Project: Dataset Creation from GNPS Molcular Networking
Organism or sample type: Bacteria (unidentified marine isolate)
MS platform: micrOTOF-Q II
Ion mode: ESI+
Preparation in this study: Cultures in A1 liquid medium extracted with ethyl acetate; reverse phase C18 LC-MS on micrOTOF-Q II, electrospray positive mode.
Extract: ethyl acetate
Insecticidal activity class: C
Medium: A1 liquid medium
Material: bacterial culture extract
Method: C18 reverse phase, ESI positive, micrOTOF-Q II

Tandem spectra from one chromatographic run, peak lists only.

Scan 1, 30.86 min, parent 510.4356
strong (>30%): 508.5797
weak (<5%): 301.2707

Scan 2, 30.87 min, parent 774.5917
strong (>30%): 774.5909
medium (5-30%): 129.0892
weak (<5%): 95.0777 109.0963 111.1184 118.0867 131.0735 283.2528 284.7179 293.1971 297.7087 323.2579 339.2391 353.2052 371.0885 383.2296 411.3140 481.3431 496.8270 684.4855 691.6575 746.2205

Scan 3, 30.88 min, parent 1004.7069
strong (>30%): 309.2776 310.2806 1004.7080
medium (5-30%): 95.0829 101.0527 267.0594 281.0515 296.1931 307.2467 311.2803 313.2841 327.1836 341.0501 348.1777 351.1776 359.0201 480.3506 564.1916 568.3972 571.5734 836.5414 989.7584

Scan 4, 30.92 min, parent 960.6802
strong (>30%): 309.2775 310.2844
medium (5-30%): 95.0813 117.0878 133.0845 295.2264 308.1449 311.2776 316.1572 318.1408 435.3435 485.3490 520.1694 540.5237 554.2631 555.0971 555.2596 562.5105 582.2765 583.3069 596.3145 960.6755

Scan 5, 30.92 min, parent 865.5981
strong (>30%): 134.0860 142.0320 303.1030 305.2349 308.2857 309.2863 314.3177 319.7610 320.7752 343.1651 344.9114 369.3725 370.2477 425.2326 427.4150 471.3436 483.2091 676.4965 681.5277 835.6276 851.6950 852.5568

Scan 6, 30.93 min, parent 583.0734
strong (>30%): 133.0873 283.1175 283.2619 313.3012 371.2314 548.6101 581.3884 581.5731
medium (5-30%): 97.0630 117.1090 130.0362 295.2976 296.3206 298.3439 309.2092 336.3177 483.2963 549.6157 556.4423 567.4767 580.4469 580.5745

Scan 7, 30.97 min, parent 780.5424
strong (>30%): 309.2780 763.5173
medium (5-30%): 310.2838 764.5286 765.5197
weak (<5%): 111.0366 119.1192 290.7061 305.2227 394.2487 498.5136 602.9067

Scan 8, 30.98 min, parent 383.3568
strong (>30%): 99.0872 100.0735 324.3230 355.3654
medium (5-30%): 93.0639 95.0825 101.0755 107.0775 111.0775 117.1033 137.0939 179.1230 280.0305 325.3281 327.3395 338.3270 347.3109 349.3095 356.3699 365.3396 366.3481 381.2888

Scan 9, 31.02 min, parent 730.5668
strong (>30%): 730.5649
weak (<5%): 105.0688 133.0872 270.0334 301.2859 307.2596 309.1863 311.2907 316.1156 407.3338 482.3504 573.8372 583.4240 590.4327 623.4866 710.5214 711.3856 711.5607 715.4922 726.3148 727.4088 728.5497

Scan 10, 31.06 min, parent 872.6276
strong (>30%): 109.0969 309.2850 310.2800 856.5944
medium (5-30%): 45.0215 91.0543 95.0808 97.0567 259.7210 263.1017 273.2631 275.2278 297.1024 300.2517 307.2788 311.2827 337.2303 397.3821 441.3521 571.1614 583.4792 857.6262

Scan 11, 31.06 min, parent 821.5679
strong (>30%): 91.0498 129.0506 133.0820 263.1906 283.2526 289.2223 291.2243 292.2458 302.1431 313.3076 317.7148 333.1709 357.3362 364.3011 385.8123 387.3476 423.3032 540.3582 544.3337 765.7809 813.5142 821.5703

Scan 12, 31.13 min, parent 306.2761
strong (>30%): 121.0851 291.2686 304.2946
medium (5-30%): 101.0583 110.0640 191.1356 265.1838 288.0593 289.2128

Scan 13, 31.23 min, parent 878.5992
strong (>30%): 97.0640 125.0533 257.1188 262.7059 278.7035 292.2050 337.1394 366.3073 405.2344 405.3544 412.3547 474.2857 474.4539 522.5707 523.3464 557.6653 593.3704 746.3909 820.5986 828.4987 845.6700 845.9468

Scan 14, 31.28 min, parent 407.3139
strong (>30%): 95.0720 407.3124
medium (5-30%): 97.0616 101.0233 109.0783 151.0661 281.2281 287.2560 297.1265 304.1409 305.2709 309.2892 327.1516 334.1714 348.3095 353.2197 363.1656 364.3094 374.3481 378.2415 392.2543 405.3197

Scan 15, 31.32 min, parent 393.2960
strong (>30%): 393.2928
medium (5-30%): 93.0647 101.0617 111.0362 255.2360 256.2540 280.1653 281.1809 306.2394 320.1951 336.2391 337.2268 351.2039 391.3150
weak (<5%): 98.0563 131.0803 145.0667 251.0308 255.0617 292.2027 318.2025 332.3287

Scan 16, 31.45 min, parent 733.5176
strong (>30%): 133.0837 725.0020 725.5026 733.5152
medium (5-30%): 111.1130 117.0904 295.6874 309.1897 313.3066 317.7016 341.7765 342.2840 353.2210 357.3336 358.3419 363.7870 397.2470 441.2631 612.8770 726.0038 726.4920 731.5566

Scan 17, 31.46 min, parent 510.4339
strong (>30%): 285.2773 329.2993 435.3627 493.4037 508.5783
medium (5-30%): 89.0546 97.0965 103.0724 117.0904 133.0763 279.1764 283.2011 286.2783 297.1863 327.1893 330.3076 339.2877 391.3429 436.3677 471.1001 494.4109 495.4037

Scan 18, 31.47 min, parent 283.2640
strong (>30%): 283.2584
medium (5-30%): 281.8084
weak (<5%): 282.0206 282.1104 282.7555 282.9810

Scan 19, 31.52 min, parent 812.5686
strong (>30%): 91.0507 107.0989 111.1163 115.0801 133.0870 151.1184 296.2244 339.3273 340.3251 379.2186 395.2080 397.2330 412.1173 441.2901 458.3075 488.4229 548.4058 555.3561 639.4197 679.4263 777.4835 804.5424

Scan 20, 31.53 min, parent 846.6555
strong (>30%): 115.0878 117.0842 149.1222 264.0734 264.9017 299.0794 306.7312 307.2633 314.0846 332.0519 350.7484 392.3148 417.1832 471.0984 535.8821 541.2903 541.4423 556.2977 557.8821 609.9260 678.4507 830.6152

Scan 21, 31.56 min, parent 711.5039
strong (>30%): 133.0872 313.3068 702.9879 711.5038
medium (5-30%): 117.0899 265.1629 283.2536 295.6879 309.1930 341.7759 353.2155 357.3364 358.3441 363.7906 385.7998 401.3611 590.8665 591.3629 652.4095 703.4896 703.9987 705.4749

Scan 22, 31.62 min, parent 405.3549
strong (>30%): 283.2620 299.2694 339.2311 370.1347 388.3626 403.3095
medium (5-30%): 97.0099 100.0627 107.0830 111.0313 113.0560 127.1455 158.0541 270.0824 275.1251 281.2549 297.2575 301.2571 325.3795 342.1811 389.3105 390.3543

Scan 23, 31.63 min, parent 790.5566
strong (>30%): 87.0356 101.0700 109.1010 111.1180 132.0677 133.0807 270.2375 274.7378 293.2912 295.6998 296.1888 353.2083 383.3342 397.2786 398.7847 459.2797 502.7932 559.3821 609.7867 656.9395 732.5181 782.0084

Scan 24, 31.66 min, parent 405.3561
strong (>30%): 103.0703 106.0622 107.0788 121.0573 130.0623 133.0932 147.0840 263.2162 274.2363 280.2673 283.2599 286.1589 295.2198 335.2119 345.3621 347.3255 390.3509 403.3372
medium (5-30%): 137.1275 157.0156 374.0869 387.3522

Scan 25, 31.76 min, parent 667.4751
strong (>30%): 133.0857 283.2618 313.3112 357.3316 363.7874 658.9623 659.4616 667.4742
medium (5-30%): 117.0894 265.1662 295.6862 309.1930 311.2802 314.3115 319.7589 320.2669 341.7697 353.2189 371.2290 397.2455 546.8382 547.3416

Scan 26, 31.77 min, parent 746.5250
strong (>30%): 117.0904 133.0832 383.3488 738.0171 744.5709
medium (5-30%): 95.0764 109.0977 131.0728 274.1765 285.2770 287.1717 295.6880 339.3229 340.3268 371.2226 449.3554 547.3259 577.4573 727.5455 728.5743 729.5105 738.5068

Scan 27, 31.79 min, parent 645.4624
strong (>30%): 133.0850 265.1631 309.1890 313.3104 353.2181 357.3347 636.9512 637.4437 645.4584
medium (5-30%): 89.0556 117.0900 283.1724 295.6898 314.3114 319.7635 341.7780 358.3397 397.2401 441.2627 463.3990 524.8307 637.9551

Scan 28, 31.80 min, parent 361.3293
strong (>30%): 103.0865 105.0305 251.1279 315.2787 347.4151
medium (5-30%): 91.0456 107.0736 129.0821 131.1085 138.0899 257.3018 263.2514 279.3332 288.1229 295.2190 304.1133 311.2188 321.2609 325.2858 329.1529 347.3194 359.1391

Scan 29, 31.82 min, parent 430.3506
strong (>30%): 307.2636
medium (5-30%): 95.0826 308.2644 309.2789

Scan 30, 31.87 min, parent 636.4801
strong (>30%): 117.0880 283.2567 291.2209 311.2932 349.2578 407.2960 465.3532 634.4342
medium (5-30%): 101.0587 133.0925 262.2045 270.7178 292.2251 299.7315 309.2171 367.2675 371.2371 408.3042 424.3228 447.2956 482.3600 523.3746

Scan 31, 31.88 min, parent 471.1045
strong (>30%): 471.1064
medium (5-30%): 116.0463 286.0302 335.2118 455.3472 457.2934 469.3499
weak (<5%): 95.0807 98.0629 105.0721 268.0332 284.0134 287.0275 288.0485 309.0598 333.2378 337.3443 413.3512 425.3096 466.1230 468.3895 468.5136

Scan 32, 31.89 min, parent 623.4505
strong (>30%): 133.0861 309.1873 313.3109 353.2126 357.3366 397.2464
medium (5-30%): 111.1145 117.0904 265.1645 269.2874 283.1754 311.2406 319.7669 341.7716 358.3449 363.7920 441.2686 494.2946 591.3574 614.9384 615.4348 623.4481

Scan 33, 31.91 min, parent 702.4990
strong (>30%): 133.0833 339.3211 693.9781 694.4758 700.5589 702.5031
medium (5-30%): 95.0852 97.0971 111.1173 117.0917 265.1711 287.1760 295.6841 311.2922 317.7009 340.3265 376.7991 383.3549 397.2460 398.8124 459.2810 694.9866

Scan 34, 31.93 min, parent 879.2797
strong (>30%): 471.1068 473.1017
medium (5-30%): 116.0490 472.1060 474.1038 475.0973

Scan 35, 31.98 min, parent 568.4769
strong (>30%): 301.2728 359.3136 566.6229
medium (5-30%): 116.0509 243.2342 296.3244 302.2695 309.2898 310.2777 311.2787 355.2354 360.3202 371.2324 435.3698 467.1110 468.1140 469.1188 551.4530 552.4732 553.4461 566.3712
weak (<5%): 372.2209

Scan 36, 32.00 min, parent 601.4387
strong (>30%): 133.0843 265.1619 309.1889 311.2911 312.3011 313.3078 353.2154 357.3352
medium (5-30%): 89.0552 101.0562 117.0891 177.1167 327.2072 358.3345 371.2291 397.2391 415.2550 419.3690 441.2669 485.2966 503.3201 591.3660

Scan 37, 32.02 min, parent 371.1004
strong (>30%): 369.4264
medium (5-30%): 96.0436 97.0633 105.0740 116.0533 127.1019 213.1769 269.2820 281.8324 286.0244 299.0753 300.9955 328.3528 337.1534 351.2389 351.3143 354.3084 355.0627 368.4349 369.2168 369.3009
weak (<5%): 285.0381

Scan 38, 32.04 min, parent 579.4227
strong (>30%): 133.0851 265.1642 313.3030 353.2154 357.3376 397.2359
medium (5-30%): 111.1153 117.0865 177.1138 283.1686 283.2618 309.2010 327.1987 358.3371 441.2822 450.7741 459.2855 463.3988 485.2986 503.3012 533.4241 547.3412

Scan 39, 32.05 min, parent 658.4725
strong (>30%): 97.1000 117.0913 125.1283 133.0861 265.1622 309.1898 311.3012 327.2068 339.3240 353.2252 383.3551 441.2708 459.2755 524.8179 639.4968 649.9550 652.4200 656.5308
medium (5-30%): 295.6947 397.2415 603.4824 650.4694

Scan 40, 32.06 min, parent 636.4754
strong (>30%): 115.0771 117.0925 291.2187 349.2576 407.2976 465.3513 523.3809
medium (5-30%): 101.0541 262.1888 283.2621 309.2233 311.2914 350.2635 367.2699 408.3058 425.2975 466.3504 467.3562 482.3720 500.3712 540.4133 634.4429

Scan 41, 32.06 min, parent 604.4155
strong (>30%): 311.2960 312.2994
medium (5-30%): 101.0556 109.0990 111.1177 117.0914 133.0867 265.1647 284.2515 289.1681 309.1906 309.2734 313.3116 353.2145 357.3225 503.2997 593.4258 601.4204
weak (<5%): 97.0948 327.1986 420.3675 602.4514

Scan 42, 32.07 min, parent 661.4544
strong (>30%): 111.1125 117.0902 133.0829 265.1669 277.2871 309.1888 311.2930 339.3238 459.2801 658.9670
medium (5-30%): 97.0981 291.2157 312.2983 353.2241 354.2246 383.3474 451.3293 524.8307 641.4695 650.4501 658.5050 659.4964

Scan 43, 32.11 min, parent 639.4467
strong (>30%): 115.0750 117.0920 133.0858 291.2143 339.3207 349.2565 407.2961
medium (5-30%): 118.0960 265.1609 283.2611 292.2212 311.2827 350.2764 353.2230 367.2745 389.2505 447.2959 465.3465 483.3520 505.3302 523.3757 541.3970

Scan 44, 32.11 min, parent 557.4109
strong (>30%): 117.0917 133.0848 283.1741 309.1936 313.3047 327.2041 353.2204 357.3379 371.2216 415.2498 554.5523 555.5388
medium (5-30%): 89.0542 111.1109 134.0906 331.3242 372.2272 397.2457 459.2903 463.3863 503.3140 548.3365

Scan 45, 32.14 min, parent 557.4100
strong (>30%): 117.0877 133.0829 313.3056 353.2157 357.3356 397.2457 547.3365 554.5452 555.5522
medium (5-30%): 265.1633 283.1804 309.1864 314.3095 327.2061 358.3440 371.2256 428.2643 441.2627 459.2791 503.3050 548.3188 557.4111

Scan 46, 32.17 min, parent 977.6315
strong (>30%): 596.3082 597.3099
medium (5-30%): 120.0756 288.1346 300.1310 318.1392 320.1478 355.1712 364.1552 404.2286 447.1892 452.3541 465.2965 568.2914 569.2578 570.4376 578.2794 580.2964 582.2943 583.2871 598.3071 599.3370

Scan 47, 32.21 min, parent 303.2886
strong (>30%): 91.0466 95.0809 105.0664 153.9709 266.2091 267.9675

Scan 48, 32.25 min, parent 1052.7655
strong (>30%): 1052.7651
medium (5-30%): 133.0830
weak (<5%): 89.0773 101.0562 114.0709 117.0894 177.1367 336.1447 384.1384 417.2254 538.3749 582.2820 583.2744 639.4450 728.5675 827.7571 1035.7836 1036.7358 1046.8801 1050.3325 1050.7513 1051.2527

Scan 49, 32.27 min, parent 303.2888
strong (>30%): 285.8709 286.2179 288.2267

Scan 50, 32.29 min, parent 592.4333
strong (>30%): 111.1135 113.0533 133.0814 277.2818 309.1968 310.2892 327.2049 339.3319 353.2197 383.3497 397.2545 441.2721
medium (5-30%): 97.0948 109.1060 265.1771 340.3213 367.1185 371.2314 459.2873 547.3418 590.3839 590.5391

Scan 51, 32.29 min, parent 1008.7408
strong (>30%): 1008.7366
medium (5-30%): 133.0810
weak (<5%): 115.0701 117.0900 134.0996 159.0888 307.2650 313.3115 327.2018 354.2216 355.0647 356.0744 401.3689 429.0892 431.0756 480.4612 503.1137 504.1068 651.1266 991.7087 992.7164 993.7097

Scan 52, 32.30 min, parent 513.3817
strong (>30%): 133.0850 313.3051 327.1987 353.2114 403.2003 459.2659 471.1052 473.1004 503.3020
medium (5-30%): 89.0554 117.0930 357.3405 384.2237 441.2589 460.2712 463.3839 472.0962 495.3949 497.4255 504.2966 510.4287 511.4139

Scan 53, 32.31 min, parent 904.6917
strong (>30%): 117.0928 118.0956 130.0423 283.2626 299.0536 329.1937 347.2781 355.0920 366.7412 371.0987 372.1016 398.2371 445.1163 463.3119 494.5612 538.3293 615.3590 665.8759 729.3688 751.8226 752.0016 889.6221

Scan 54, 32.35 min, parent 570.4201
strong (>30%): 111.1173 133.0839 285.2849 327.1981 329.3037 339.3206 371.2282 383.3490 503.3149 551.4401
medium (5-30%): 95.0846 97.0933 286.2822 299.1692 337.3262 397.2407 425.3147 435.3685 441.2606 507.4385 565.3779 568.4794

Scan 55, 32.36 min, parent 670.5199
strong (>30%): 653.4721 670.5201
medium (5-30%): 95.0805 103.0410 277.7128 279.1900 283.2612 287.2605 292.7151 299.7209 301.2654 311.2890 313.3095 345.2971 357.3268 403.3318 426.3365 429.2285 459.2782 560.3593 654.4946 668.6124

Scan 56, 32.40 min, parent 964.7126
strong (>30%): 964.7075
medium (5-30%): 117.0922 133.0830 309.1933 947.6964 948.6896 949.7080
weak (<5%): 89.0567 105.0723 109.1039 111.1129 134.0804 314.2941 354.2292 380.3619 569.2737 600.7982 675.5662 786.8672 801.1118 950.6176 961.1324

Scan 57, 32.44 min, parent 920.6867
strong (>30%): 102.0669 221.1442 283.1859 307.2582 309.2833 346.2615 353.2188 357.3549 442.2906 451.3813 454.2264 534.4175 631.5000 850.3295 904.6544 905.6762
medium (5-30%): 121.1113 125.1297 133.0802 314.3133 443.2649 589.4706

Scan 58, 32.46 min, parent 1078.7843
strong (>30%): 1078.7826
medium (5-30%): 117.0892 133.0874 582.3222 1061.7596
weak (<5%): 123.1142 339.3288 352.9764 380.3263 386.3838 403.1965 433.2447 499.3615 520.6815 546.2730 564.2991 583.2789 619.3878 661.4952 920.6906 927.5883 1051.4481

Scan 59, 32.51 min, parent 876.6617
strong (>30%): 471.1034
medium (5-30%): 133.0860 472.1100 473.1047 860.6524 861.6375
weak (<5%): 95.0775 101.0531 265.2389 284.7221 307.2678 309.0482 330.7379 442.2647 472.3079 580.5541 859.6310 862.7119

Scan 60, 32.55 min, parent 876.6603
strong (>30%): 471.1035 860.6385 861.6332
medium (5-30%): 133.0779 355.2311 359.2773 401.3599 472.1070 473.1207 491.8057 637.3532 862.6127 876.6554
weak (<5%): 127.1469 283.1670 284.7315 313.3035 356.2367 357.3387 394.8235 483.3901 859.6508

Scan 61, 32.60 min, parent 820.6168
strong (>30%): 820.6240
medium (5-30%): 98.0568 107.0929 119.0588 133.0809 261.2151 268.9886 271.1561 276.2390 277.2232 281.0936 308.8519 349.2312 365.2999 409.3208 418.1669 465.2597 488.2101 750.3706 790.4615 803.5880 804.5757

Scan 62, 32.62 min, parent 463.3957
strong (>30%): 129.1053 133.0824 353.1017 421.3352 427.3666 444.3494 447.3705 461.3035
medium (5-30%): 95.0861 99.0384 109.0259 109.1001 111.0407 147.0872 283.1602 285.2698 289.1782 329.2930 367.2672 373.3297 417.3385 426.3725

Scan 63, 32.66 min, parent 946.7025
strong (>30%): 109.0975 111.1326 125.1645 303.2736 335.7659 340.3196 424.2919 437.3322 486.3315 504.3200 567.4396 596.2812 709.4888 808.3400 931.7061 932.5350 932.9808 944.0436
medium (5-30%): 485.3561 759.6085 879.7233 944.2084
